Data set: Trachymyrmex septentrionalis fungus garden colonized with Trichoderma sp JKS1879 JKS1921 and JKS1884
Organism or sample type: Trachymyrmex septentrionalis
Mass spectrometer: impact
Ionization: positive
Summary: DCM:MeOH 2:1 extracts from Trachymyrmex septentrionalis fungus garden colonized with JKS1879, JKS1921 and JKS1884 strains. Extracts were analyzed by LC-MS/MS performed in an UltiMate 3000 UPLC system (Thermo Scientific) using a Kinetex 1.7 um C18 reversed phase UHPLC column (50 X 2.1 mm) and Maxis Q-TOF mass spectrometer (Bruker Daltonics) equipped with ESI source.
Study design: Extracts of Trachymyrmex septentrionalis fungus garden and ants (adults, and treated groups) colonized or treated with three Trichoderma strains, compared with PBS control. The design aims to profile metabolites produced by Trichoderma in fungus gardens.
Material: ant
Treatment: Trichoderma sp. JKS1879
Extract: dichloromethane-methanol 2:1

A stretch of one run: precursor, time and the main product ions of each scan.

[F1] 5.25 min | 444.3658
[444.366, 100]
[368.290, 7]
[367.286, 31]
[297.206, 12]
[266.259, 6]
[265.250, 11]
[247.241, 7]
[209.184, 8]
[207.006, 6]
[173.140, 6]
[144.102, 10]
[111.089, 7]
[97.070, 6]
[95.091, 6]

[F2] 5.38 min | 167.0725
[149.062, 10]
[139.042, 4]
[122.037, 11]
[121.033, 100]
[111.049, 13]
[96.058, 7]
[95.055, 41]

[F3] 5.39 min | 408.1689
[316.114, 6]
[315.111, 56]
[297.101, 12]
[287.079, 20]
[269.070, 4]
[260.054, 6]
[259.049, 45]
[241.039, 5]
[217.084, 11]
[195.102, 5]
[167.073, 10]
[150.066, 10]
[149.063, 100]
[121.032, 28]

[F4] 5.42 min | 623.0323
[623.032, 93]
[558.017, 32]
[541.008, 12]
[540.006, 100]
[477.988, 38]
[475.993, 23]
[457.986, 9]
[455.988, 19]
[415.972, 16]
[413.975, 18]
[393.970, 24]
[351.961, 10]
[331.954, 11]
[289.943, 8]

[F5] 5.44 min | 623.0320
[623.033, 92]
[558.017, 35]
[541.007, 13]
[540.007, 100]
[477.989, 38]
[475.993, 21]
[457.982, 7]
[455.987, 21]
[415.972, 14]
[413.975, 15]
[393.970, 22]
[351.959, 7]
[331.954, 11]
[289.944, 7]

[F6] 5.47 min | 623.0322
[623.031, 100]
[558.016, 37]
[541.009, 11]
[540.006, 100]
[477.989, 36]
[475.992, 25]
[457.982, 9]
[455.987, 20]
[415.971, 15]
[413.978, 15]
[393.971, 26]
[351.959, 10]
[331.953, 14]
[289.943, 9]

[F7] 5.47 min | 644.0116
[644.012, 19]
[641.272, 36]
[602.032, 11]
[461.205, 12]
[362.280, 8]
[361.289, 7]
[355.197, 21]
[305.005, 26]
[287.994, 16]
[286.988, 100]
[283.019, 48]
[270.141, 8]
[268.977, 12]
[199.111, 11]

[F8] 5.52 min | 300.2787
[300.282, 11]
[298.313, 58]
[284.294, 29]
[283.320, 15]
[282.310, 19]
[280.267, 9]
[263.735, 16]
[235.166, 49]
[231.024, 10]
[209.155, 27]
[202.110, 13]
[171.135, 18]
[141.150, 24]
[140.146, 100]

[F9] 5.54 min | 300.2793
[298.314, 41]
[282.309, 15]
[275.209, 9]
[269.140, 7]
[263.724, 15]
[261.181, 16]
[235.161, 10]
[229.128, 8]
[209.151, 34]
[197.186, 7]
[171.135, 9]
[140.145, 100]
[123.122, 16]
[106.082, 8]

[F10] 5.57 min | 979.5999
[808.472, 9]
[695.410, 10]
[694.387, 21]
[567.396, 14]
[480.312, 34]
[415.222, 13]
[414.219, 26]
[413.219, 100]
[395.266, 32]
[385.229, 18]
[329.168, 20]
[328.164, 52]
[282.181, 32]
[159.094, 23]

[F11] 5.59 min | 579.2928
[362.270, 12]
[338.269, 13]
[337.272, 29]
[317.059, 12]
[263.236, 38]
[246.232, 12]
[245.227, 28]
[163.151, 12]
[161.132, 13]
[155.014, 100]
[133.105, 11]
[123.122, 12]
[98.989, 20]
[95.092, 10]

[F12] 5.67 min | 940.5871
[853.521, 13]
[768.464, 13]
[656.375, 13]
[655.381, 29]
[570.326, 15]
[480.316, 29]
[396.266, 13]
[395.264, 34]
[375.210, 24]
[374.206, 100]
[346.216, 16]
[289.154, 27]
[283.184, 13]
[282.183, 74]
